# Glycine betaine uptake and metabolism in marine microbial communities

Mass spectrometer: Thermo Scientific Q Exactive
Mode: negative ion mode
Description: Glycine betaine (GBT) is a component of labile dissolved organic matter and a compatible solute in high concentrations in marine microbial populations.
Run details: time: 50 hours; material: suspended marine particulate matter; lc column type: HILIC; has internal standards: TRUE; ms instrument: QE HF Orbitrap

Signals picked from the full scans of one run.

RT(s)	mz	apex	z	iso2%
418	61.9871	2.3e6	-	-
424	106.0400	6.4e6	1	-
424	107.0352	1.7e6	-	-
424	132.0557	1.1e6	-	-
425	83.0239	2.1e6	-	-
425	109.0397	1.1e6	-	-
425	145.0511	1.0e6	-	-
429	60.9830	1.5e6	-	-
432	60.9958	7.3e6	-	-
437	60.9832	1.5e6	-	-
440	60.9798	8.2e5	-	-
440	61.0033	8.1e5	-	-
441	305.6795	8.4e5	-	-
446	61.0008	1.5e6	-	-
446	94.9794	1.4e6	-	-
446	303.6814	1.4e6	-	-
446	60.9666	8.2e5	-	-
447	106.0400	1.0e7	1	-
447	107.0352	2.5e6	-	-
447	83.0239	2.2e6	-	-
447	109.0396	1.7e6	-	-
447	132.0558	1.3e6	-	-
447	91.0290	1.2e6	-	-
447	145.0511	1.1e6	-	-
447	65.0133	8.9e5	-	-
449	264.7367	9.8e5	-	-
450	142.9163	4.3e6	-	-
450	128.0343	1.8e6	-	-
451	78.9177	3.0e7	-	-
452	80.9156	3.5e7	-	-
452	62.9961	7.9e6	-	-
453	178.8435	2.2e6	-	-
453	180.8415	2.2e6	-	-
454	262.7387	8.9e5	-	-
455	140.9183	4.2e6	-	-
460	145.0511	8.2e5	-	-
462	184.8224	8.6e5	-	-
463	180.8264	9.5e5	-	-
463	60.9824	9.2e5	-	-
464	182.8244	1.7e6	-	-
464	283.1302	1.2e6	1	-
470	60.9831	1.5e6	-	-
471	60.9879	7.5e6	-	-
472	248.9733	1.2e8	1	-
472	107.0352	6.0e6	-	-
472	132.0557	2.1e6	-	-
472	121.0509	1.4e6	-	-
472	133.0510	1.2e6	-	-
472	145.0510	1.1e6	-	-
472	163.0617	9.1e5	-	-
472	122.0349	8.5e5	-	-
477	61.0006	1.5e6	-	-
480	60.9829	1.6e6	-	-
480	122.0844	9.2e5	-	-
481	184.0853	1.5e6	-	-
482	61.9952	1.1e7	-	-
483	60.0079	3.1e6	-	-
488	107.0352	1.5e6	-	-
488	132.0557	1.0e6	-	-
489	106.0399	5.9e6	-	-
489	83.0239	1.6e6	-	-
489	109.0396	1.2e6	-	-
489	91.0290	8.6e5	-	-
490	60.9957	7.8e6	-	-
492	94.9794	1.6e6	-	-
492	60.9832	1.5e6	-	-
496	61.0009	1.2e6	-	-
501	60.0079	2.4e6	-	-
505	106.0399	7.8e6	1	-
505	107.0352	2.1e6	-	-
505	109.0396	1.8e6	-	-
505	132.0557	1.4e6	-	-
505	91.0290	1.2e6	-	-
505	145.0511	1.0e6	-	-
506	60.9831	1.4e6	-	-
510	60.9834	1.4e6	-	-
513	169.8332	9.0e5	-	-
513	132.8668	8.3e5	-	-
515	98.9657	1.2e6	-	-
516	134.8937	3.3e6	-	-
516	136.8907	9.7e5	-	-
517	155.9103	1.1e6	1	82
524	153.0387	1.7e6	-	-
528	61.0008	9.5e5	-	-
532	60.0079	1.9e6	-	-
533	94.9239	1.3e6	-	-
535	92.9269	1.8e6	-	-
535	132.8669	9.6e5	-	-
535	61.0006	9.5e5	-	-
536	155.0011	3.6e6	-	-
539	92.9269	1.7e6	-	-
544	106.0399	5.0e6	-	-
544	107.0352	1.1e6	-	-
545	61.9871	2.0e6	-	-
559	61.9871	2.2e6	-	-
565	61.9871	2.4e6	-	-
566	134.8936	1.2e6	-	-
569	98.9657	5.3e6	1	-
570	96.9686	1.3e7	-	-
572	70.9448	1.3e6	-	-
572	72.9419	1.2e6	-	-
574	61.9871	2.8e6	-	-
576	244.0827	2.5e6	1	-
577	61.9871	2.7e6	-	-
578	94.9239	1.2e6	-	-
579	92.9269	1.7e6	-	-
580	130.8882	7.2e6	1	37
580	128.8911	6.1e6	1	-
581	154.0171	3.9e6	-	-
581	94.9794	8.2e5	-	-
582	134.8937	2.2e6	-	-
582	155.9102	1.2e6	1	80
587	167.0125	2.2e6	-	-
588	61.9871	2.8e6	-	-
588	107.0352	1.7e6	-	-
588	132.0557	1.0e6	-	-
588	145.0510	9.5e5	-	-
593	60.9999	1.1e6	-	-
594	60.9830	1.4e6	-	-
598	135.0289	3.4e6	1	-
604	115.0026	2.4e6	1	-
606	60.9833	1.4e6	-	-
609	106.0399	6.2e6	1	-
609	107.0352	2.1e6	-	-
609	83.0239	1.6e6	-	-
609	109.0396	1.6e6	-	-
609	145.0511	1.1e6	-	-
609	132.0557	1.1e6	-	-
610	96.9686	1.9e6	-	-
612	60.9830	1.6e6	-	-
612	61.0016	9.3e5	-	-
616	61.0008	1.4e6	-	-
617	61.9871	2.3e6	-	-
622	245.0432	2.8e6	1	-
625	90.9702	7.9e5	-	-
627	61.0004	1.6e6	-	-
627	181.0712	1.2e6	-	-
628	109.0396	1.6e6	-	-
629	60.9826	1.2e6	-	-
631	60.9957	7.2e6	-	-
632	60.9832	1.6e6	-	-
634	253.0930	2.7e6	1	-
639	106.0399	7.1e6	1	-
639	107.0352	2.3e6	-	-
639	83.0239	1.7e6	-	-
639	145.0510	1.1e6	-	-
639	91.0290	9.9e5	-	-
641	124.0063	1.2e7	1	5
644	76.9688	1.1e6	-	-
645	94.9794	1.3e7	-	-
645	172.9572	4.3e6	-	-
646	128.0315	1.7e6	-	-
646	61.0004	1.6e6	-	-
647	154.9465	1.5e6	-	-
647	60.9667	8.4e5	-	-
648	60.9830	1.5e6	-	-
654	60.9958	6.7e6	-	-
655	121.0284	1.1e6	-	-
656	107.0352	2.2e6	-	-
656	132.0557	1.5e6	-	-
656	145.0510	8.9e5	-	-
659	60.9832	1.4e6	-	-
659	60.8695	8.4e5	-	-
662	165.0186	5.4e6	-	-
663	121.0284	2.0e6	-	-
663	60.8695	8.2e5	-	-
666	60.9879	7.6e6	-	-
667	60.9957	6.8e6	-	-
671	60.0079	2.3e6	-	-
674	145.0510	7.9e5	-	-
675	80.9640	1.1e6	-	-
677	60.9958	7.5e6	-	-
678	60.9831	1.5e6	-	-
679	155.0584	8.7e5	-	-
683	107.0352	1.7e6	-	-
683	132.0558	9.6e5	-	-
687	60.9832	1.4e6	-	-
691	61.0014	1.4e6	-	-
692	61.0006	1.7e6	-	-
695	145.0610	7.9e5	-	-
697	171.0057	1.3e6	-	-
698	60.9831	1.1e6	-	-
699	331.1150	9.5e5	1	-
700	318.0962	1.2e6	1	-
701	90.9702	1.1e6	-	-
702	61.0003	1.6e6	-	-
710	61.0011	1.6e6	-	-
712	60.9827	1.5e6	-	-
713	211.0374	8.8e5	-	-
714	353.1496	3.8e6	-	-
714	61.1145	8.9e5	-	-
714	60.8696	8.3e5	-	-
715	351.0414	1.4e6	1	-
719	60.9832	1.5e6	-	-
722	317.0550	1.6e7	1	4
723	146.0450	4.1e6	1	13
723	90.9702	9.5e5	-	-
724	132.0557	9.2e5	-	-
725	106.0400	4.8e6	-	-
725	107.0352	1.8e6	-	-
725	145.0511	8.5e5	-	-
734	214.0483	9.2e5	-	-
734	60.9838	8.4e5	-	-
743	121.0434	4.5e6	1	-
743	60.9829	1.6e6	-	-
743	90.9702	1.2e6	-	-
744	117.0182	1.2e6	-	-
744	61.0015	8.5e5	-	-
746	61.0005	1.4e6	-	-
752	60.9829	1.5e6	-	-
760	61.0005	1.5e6	-	-
761	60.9832	1.6e6	-	-
765	106.0400	5.0e6	1	-
765	353.1496	3.3e6	-	-
765	83.0239	1.6e6	-	-
765	107.0352	1.6e6	-	-
765	109.0396	1.4e6	-	-
765	60.9826	1.2e6	-	-
767	165.0186	2.5e6	1	-
774	145.0510	9.5e5	-	-
774	136.0507	8.4e5	-	-
775	60.9830	1.6e6	-	-
778	133.0133	1.4e6	-	-
782	106.0399	5.5e6	1	-
782	107.0352	2.4e6	-	-
782	109.0396	1.7e6	-	-
782	132.0557	1.4e6	-	-
782	145.0511	1.1e6	-	-
786	60.9825	1.3e6	-	-
794	132.0557	1.2e6	-	-
798	60.9832	1.2e6	-	-
799	83.0239	1.5e6	-	-
802	106.0400	6.7e6	-	-
802	107.0352	2.6e6	-	-
802	109.0396	1.7e6	-	-
802	60.9828	1.6e6	-	-
802	61.0008	1.2e6	-	-
802	145.0511	1.1e6	-	-
805	61.0006	1.5e6	-	-
807	60.8695	8.3e5	-	-
810	60.9833	1.6e6	-	-
814	74.9926	1.3e6	-	-
826	60.9830	1.7e6	-	-
831	140.9764	7.6e6	-	-
831	95.9831	3.5e6	-	-
832	61.0013	1.1e6	-	-
833	60.0079	2.1e6	-	-
835	60.9958	8.1e6	-	-
836	60.8695	8.0e5	-	-
837	97.9626	1.1e6	-	-
838	195.9265	2.2e6	-	-
838	176.9162	1.6e6	-	-
839	194.9270	1.5e8	1	9
839	79.9561	3.1e6	-	-
839	330.8422	9.8e5	-	-
840	96.9589	8.3e8	1	5
840	60.9918	7.9e8	1	-
840	97.9583	6.8e6	-	-
840	314.8648	3.3e6	1	-
840	97.2050	8.3e5	-	-
841	216.9091	3.9e6	-	-
841	292.8952	1.1e6	-	-
843	216.8967	1.3e6	-	-
843	96.9086	9.9e5	-	-
845	61.0013	1.2e6	-	-
848	60.9667	9.7e5	-	-
849	60.9958	7.0e6	-	-
850	136.9391	1.5e6	-	-
850	61.9960	1.2e6	-	-
851	118.9410	1.5e6	-	-
852	60.9879	8.7e6	-	-
853	61.0005	1.8e6	-	-
854	62.9961	8.4e6	-	-
855	106.0399	5.5e6	-	-
855	107.0352	2.8e6	-	-
855	109.0396	1.7e6	-	-
855	132.0557	1.6e6	-	-
855	145.0511	1.2e6	-	-
855	91.0291	9.8e5	-	-
855	60.8695	8.3e5	-	-
855	61.1145	8.3e5	-	-
855	88.9869	2.7e6	-	-
858	90.9702	9.1e5	-	-
859	60.9831	1.6e6	-	-
862	60.9958	7.4e6	-	-
872	60.9834	1.6e6	-	-
876	60.9828	1.3e6	-	-
878	61.0003	1.6e6	-	-
882	60.9879	7.6e6	-	-
885	109.0396	1.9e6	-	-
886	61.0006	1.5e6	-	-
893	60.9831	1.4e6	-	-
903	60.9666	8.3e5	-	-
907	106.0399	8.0e6	1	-
907	107.0352	2.8e6	-	-
907	83.0239	2.1e6	-	-
907	145.0510	1.4e6	-	-
907	91.0290	1.4e6	-	-
907	60.9667	8.4e5	-	-
907	92.0242	8.0e5	-	-
908	60.9829	1.2e6	-	-
908	65.0133	1.1e6	-	-
908	131.0353	8.8e5	-	-
910	136.0506	1.0e6	-	-
910	148.0507	9.0e5	-	-
910	122.0349	8.9e5	-	-
910	163.0617	8.8e5	-	-
912	60.9879	6.6e6	-	-
923	107.0352	2.5e6	-	-
923	109.0396	1.9e6	-	-
923	60.9957	7.0e6	1	-
930	60.9830	1.4e6	-	-
935	61.0001	1.4e6	-	-
935	116.9275	8.3e5	-	-
937	83.0239	2.2e6	-	-
943	106.0400	8.4e6	-	-
943	107.0352	3.0e6	-	-
943	109.0396	2.0e6	-	-
943	83.0239	1.8e6	-	-
943	132.0558	1.7e6	-	-
943	145.0511	1.2e6	-	-
943	65.0133	1.1e6	-	-
943	136.0507	8.6e5	-	-
943	131.0354	8.0e5	-	-
944	60.9958	7.3e6	-	-
944	60.9833	1.4e6	-	-
948	209.0089	8.2e5	-	-
949	60.9879	7.6e6	-	-
949	60.9830	1.3e6	-	-
954	107.0352	2.7e6	1	-
954	109.0396	2.3e6	-	-
954	132.0557	1.6e6	-	-
954	145.0511	1.4e6	-	-
954	148.0508	9.2e5	-	-
956	65.0133	9.5e5	-	-
958	60.9834	1.5e6	-	-
963	60.9829	1.6e6	-	-
964	65.0133	1.5e6	-	-
968	106.0400	9.7e6	1	-
968	107.0352	4.8e6	-	-
968	109.0397	2.3e6	-	-
968	132.0558	2.3e6	-	-
968	145.0511	1.8e6	-	-
968	131.0354	1.4e6	-	-
968	91.0290	1.3e6	-	-
968	148.0508	1.1e6	-	-
968	163.0618	1.1e6	-	-
968	120.0557	1.0e6	-	-
968	122.0349	9.9e5	-	-
968	121.0510	9.7e5	-	-
968	136.0507	9.5e5	-	-
968	118.0400	8.9e5	-	-
968	171.0670	8.8e5	-	-
968	134.0351	8.8e5	-	-
968	157.0513	8.5e5	-	-
968	130.0401	7.9e5	-	-
969	83.0239	1.9e6	-	-
971	61.0003	1.5e6	-	-
972	80.9640	1.0e6	-	-
977	65.0133	1.3e6	-	-
978	60.9830	1.4e6	-	-
982	65.0133	1.2e6	-	-
988	60.9831	1.5e6	-	-
988	60.9997	9.8e5	-	-
991	61.0005	1.5e6	-	-
994	60.9834	1.4e6	-	-
996	68.0130	1.1e6	-	-
998	60.9830	1.3e6	-	-
1001	106.0399	7.7e6	1	-
1001	107.0352	2.3e6	-	-
1001	145.0510	9.3e5	-	-
1002	65.0133	1.5e6	-	-
1002	120.0556	8.4e5	-	-
1008	61.0017	9.2e5	-	-
1009	60.9830	1.5e6	-	-
1012	60.9834	1.4e6	-	-
1013	61.0005	1.4e6	-	-
1019	60.9879	7.5e6	-	-
1021	148.0507	1.2e6	-	-
1021	136.0507	1.0e6	-	-
1021	171.0669	8.5e5	-	-
1021	122.0349	8.1e5	-	-
1021	82.0286	7.9e5	-	-
1021	130.0400	7.9e5	-	-
1023	61.0003	1.5e6	-	-
1026	148.0507	1.3e6	-	-
1027	106.0400	1.2e7	1	2
1027	83.0239	4.7e6	-	-
1027	107.0352	4.5e6	1	-
1027	109.0396	3.9e6	-	-
1027	65.0133	2.6e6	-	-
1027	145.0511	2.5e6	-	-
1027	91.0290	2.0e6	-	-
1027	68.0130	1.8e6	-	-
1027	136.0507	1.4e6	-	-
1027	92.0242	1.4e6	-	-
1027	122.0349	1.3e6	-	-
1027	163.0617	1.3e6	-	-
1027	66.0085	1.3e6	-	-
1027	134.0350	1.3e6	-	-
